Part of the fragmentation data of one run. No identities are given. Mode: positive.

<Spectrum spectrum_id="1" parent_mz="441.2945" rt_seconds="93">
<MZ>132.065 144.080 145.083 158.964 175.034 175.119 224.038 226.950 236.032 241.066 259.075 271.176 309.086 315.154 355.133 402.233 438.250 441.297</MZ>
<rel_int>104 422 123 249 173 109 158 167 1000 267 121 131 337 122 188 99 107 704</rel_int>
</Spectrum>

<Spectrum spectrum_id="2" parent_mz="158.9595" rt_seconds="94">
<MZ>102.045 103.053 105.043 115.053 116.059 117.057 117.068 118.063 126.046 127.053 128.050 129.055 132.080 142.064 143.072 144.080 145.083 155.060</MZ>
<rel_int>14 33 11 519 77 319 322 36 15 86 68 23 11 82 540 1000 111 126</rel_int>
</Spectrum>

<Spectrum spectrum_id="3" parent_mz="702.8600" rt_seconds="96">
<MZ>143.032 144.078 158.965 164.993 175.034 176.037 207.058 226.951 227.955 236.031 243.025 311.009 323.163 333.150 345.143 377.142 377.964 378.150</MZ>
<rel_int>101 99 148 165 1000 150 126 518 126 176 115 476 115 401 412 258 104 110</rel_int>
</Spectrum>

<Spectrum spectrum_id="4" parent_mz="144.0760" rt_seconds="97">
<MZ>101.038 102.045 103.053 104.049 105.044 115.053 116.059 117.057 117.068 118.062 126.046 127.054 128.050 129.055 141.057 142.065 144.080</MZ>
<rel_int>16 40 55 18 21 1000 138 608 433 54 29 140 110 36 17 147 895</rel_int>
</Spectrum>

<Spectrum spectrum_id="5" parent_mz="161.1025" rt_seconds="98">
<MZ>102.045 103.053 115.053 116.058 117.057 117.069 118.065 127.053 128.050 129.056 142.064 143.072 144.080 145.065 145.083 155.060 156.063</MZ>
<rel_int>11 30 369 52 234 277 23 69 46 17 51 434 1000 14 106 100 10</rel_int>
</Spectrum>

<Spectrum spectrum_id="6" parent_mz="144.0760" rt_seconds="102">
<MZ>101.037 102.045 103.053 104.050 105.044 115.053 116.058 117.057 117.068 118.063 126.046 127.053 128.049 129.055 141.057 142.064 144.080</MZ>
<rel_int>16 34 58 16 18 1000 140 575 422 56 23 120 105 41 15 149 881</rel_int>
</Spectrum>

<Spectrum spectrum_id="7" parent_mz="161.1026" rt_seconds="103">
<MZ>103.053 115.053 116.058 117.057 117.068 118.065 127.053 128.049 129.055 142.065 143.072 144.080 145.083 155.060 156.063</MZ>
<rel_int>30 375 55 236 287 26 70 48 16 50 434 1000 105 101 11</rel_int>
</Spectrum>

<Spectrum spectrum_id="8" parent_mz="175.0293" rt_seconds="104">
<MZ>101.003 103.052 104.049 105.043 105.069 115.054 117.057 123.090 130.063 131.066 131.116 132.044 132.081 142.064 144.043 144.080 146.061 160.076</MZ>
<rel_int>651 576 378 273 768 832 814 395 564 192 221 1000 721 564 238 227 273 732</rel_int>
</Spectrum>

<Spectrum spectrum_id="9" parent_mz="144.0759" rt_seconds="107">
<MZ>101.038 102.045 103.053 104.050 105.044 115.053 116.058 117.057 117.068 118.063 126.046 127.054 128.049 129.055 141.057 142.065 144.080</MZ>
<rel_int>14 36 58 15 26 1000 145 602 426 56 22 126 108 40 16 148 916</rel_int>
</Spectrum>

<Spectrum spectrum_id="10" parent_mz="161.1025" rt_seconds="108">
<MZ>103.053 115.053 116.058 117.057 117.068 118.065 127.053 128.050 129.055 132.080 142.065 143.072 144.080 145.083 155.060 156.063</MZ>
<rel_int>31 360 52 229 269 25 68 46 15 10 54 426 1000 103 95 10</rel_int>
</Spectrum>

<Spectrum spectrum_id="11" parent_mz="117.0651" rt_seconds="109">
<MZ>115.054</MZ>
<rel_int>1000</rel_int>
</Spectrum>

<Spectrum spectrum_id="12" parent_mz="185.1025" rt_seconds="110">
<MZ>95.048 97.968 106.071 107.060 115.053 116.047 118.063 119.058 127.056 128.059 129.068 130.066 143.073 144.044 144.080 156.080 162.055 167.070</MZ>
<rel_int>74 153 100 113 166 285 106 115 87 81 211 296 155 1000 287 270 300 109</rel_int>
</Spectrum>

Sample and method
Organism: Photorhabdus or Xenorhabdus
Instrument: impact
Preparation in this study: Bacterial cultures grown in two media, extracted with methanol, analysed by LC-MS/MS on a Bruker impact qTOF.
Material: bacterial culture extract
Method: Bruker impact qTOF LC-MS/MS
Extract: methanol
Data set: PhotoXeno Thai screen
Tags: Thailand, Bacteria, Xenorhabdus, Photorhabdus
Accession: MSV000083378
